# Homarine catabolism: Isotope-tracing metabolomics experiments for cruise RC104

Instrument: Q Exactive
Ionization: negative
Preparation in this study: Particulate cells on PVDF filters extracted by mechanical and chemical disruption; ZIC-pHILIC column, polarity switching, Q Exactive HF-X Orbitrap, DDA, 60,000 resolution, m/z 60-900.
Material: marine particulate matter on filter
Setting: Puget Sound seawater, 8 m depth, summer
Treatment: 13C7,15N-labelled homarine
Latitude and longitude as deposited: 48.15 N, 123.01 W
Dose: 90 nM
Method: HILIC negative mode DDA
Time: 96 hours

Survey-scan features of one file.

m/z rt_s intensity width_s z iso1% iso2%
531.2435 121 1.5e4 33 - - -
95.9154 121 1.5e4 9 - - -
110.0234 121 1.5e4 30 - - -
429.1580 121 1.4e4 17 - - -
281.1391 122 6.6e4 14 - - -
125.0231 122 6.3e4 23 - - -
227.0919 122 5.0e4 18 - - -
515.2488 122 3.8e4 29 1 35 -
261.1275 122 2.9e4 18 - - -
235.0971 122 2.9e4 20 - - -
83.0489 122 1.5e4 33 - - -
281.1599 122 1.3e4 11 - - -
224.9845 124 5.1e4 29 - - -
237.1128 124 4.2e4 26 - - -
263.1398 124 3.9e4 18 - - -
255.0870 124 3.7e4 18 - - -
175.0966 124 2.5e4 33 - - -
201.1123 124 1.7e4 14 - - -
167.1067 124 1.4e4 32 - - -
199.0063 125 6.3e4 19 - - -
214.5766 125 2.9e4 20 - - -
163.0390 125 2.4e4 15 - - -
178.0500 125 1.9e4 15 - - -
327.1447 125 1.7e4 16 - - -
381.0885 125 1.6e4 11 - - -
107.9328 125 1.6e4 28 - - -
187.1330 125 1.3e4 10 - - -
129.0545 126 9.5e4 22 - - -
229.1551 126 8.3e4 19 - - -
61.0360 126 4.8e4 21 - - -
217.0415 126 2.6e4 10 - - -
195.1019 128 9.4e4 37 - - -
179.0374 128 5.1e4 15 - - -
179.1068 128 4.0e4 11 - - -
219.1021 128 3.6e4 25 - - -
375.1292 128 3.5e4 17 - - -
209.0824 128 3.0e4 7 - - -
147.0804 128 2.2e4 13 - - -
489.1970 128 2.1e4 17 - - -
514.3237 128 1.8e4 18 - - -
160.9532 128 1.7e4 51 - - -
181.0167 128 1.6e4 9 - - -
61.1150 129 8.6e4 26 - - -
193.1073 129 4.3e4 12 - - -
105.0544 129 3.7e4 11 - - -
180.0326 129 3.6e4 15 - - -
206.1623 129 3.3e4 39 - - -
228.1599 129 2.3e4 13 - - -
196.0244 129 1.9e4 32 - - -
162.0775 129 1.7e4 11 - - -
123.0187 129 1.7e4 39 - - -
138.0298 129 1.6e4 11 - - -
193.0498 129 1.5e4 43 - - -
137.0232 131 4.2e4 23 - - -
61.0255 131 2.2e4 45 - - -
133.1011 131 2.2e4 9 - - -
165.0183 131 1.9e4 28 - - -
422.2059 131 1.6e4 5 - - -
96.9104 131 1.6e4 15 - - -
120.0554 132 1.1e5 20 - - -
130.0398 132 7.5e4 13 - - -
157.0508 132 4.6e4 11 - - -
343.0957 132 2.2e4 15 - - -
90.0085 132 2.0e4 11 - - -
135.0664 132 2.0e4 18 - - -
160.0506 132 1.4e4 21 - - -
149.0597 133 5.0e4 20 - - -
368.2155 133 4.5e4 20 - - -
360.2389 133 3.0e4 11 - - -
338.2447 133 2.2e4 19 - - -
123.0803 135 3.4e4 19 - - -
153.0546 135 3.2e4 36 - - -
305.1239 135 3.1e4 11 - - -
143.9144 135 1.5e4 23 - - -
61.0165 136 6.2e4 6 - - -
211.2783 136 4.8e4 19 - - -
215.5842 136 4.5e4 4 - - -
315.1446 136 2.6e4 15 - - -
185.1175 136 2.4e4 19 - - -
209.0833 136 1.7e4 6 - - -
107.0367 136 1.6e4 9 - - -
161.0961 136 1.4e4 16 - - -
95.9844 136 1.3e4 24 - - -
61.0101 136 1.3e4 21 - - -
359.1167 137 8.6e4 10 1 21 -
92.0203 137 5.1e4 13 - - -
61.0359 137 3.9e4 7 - - -
215.0553 137 3.2e4 13 - - -
138.0185 137 2.9e4 28 - - -
300.1890 137 2.8e4 9 - - -
330.2031 137 2.8e4 15 - - -
553.1588 137 2.5e4 10 - - -
241.1552 137 2.2e4 29 - - -
401.2401 137 2.2e4 16 - - -
164.0343 137 2.1e4 23 - - -
297.0282 137 2.0e4 21 - - -
113.0595 139 5.7e4 8 - - -
373.0806 139 5.5e4 12 - - -
93.0000 139 4.4e4 17 - - -
212.1314 139 3.9e4 39 - - -
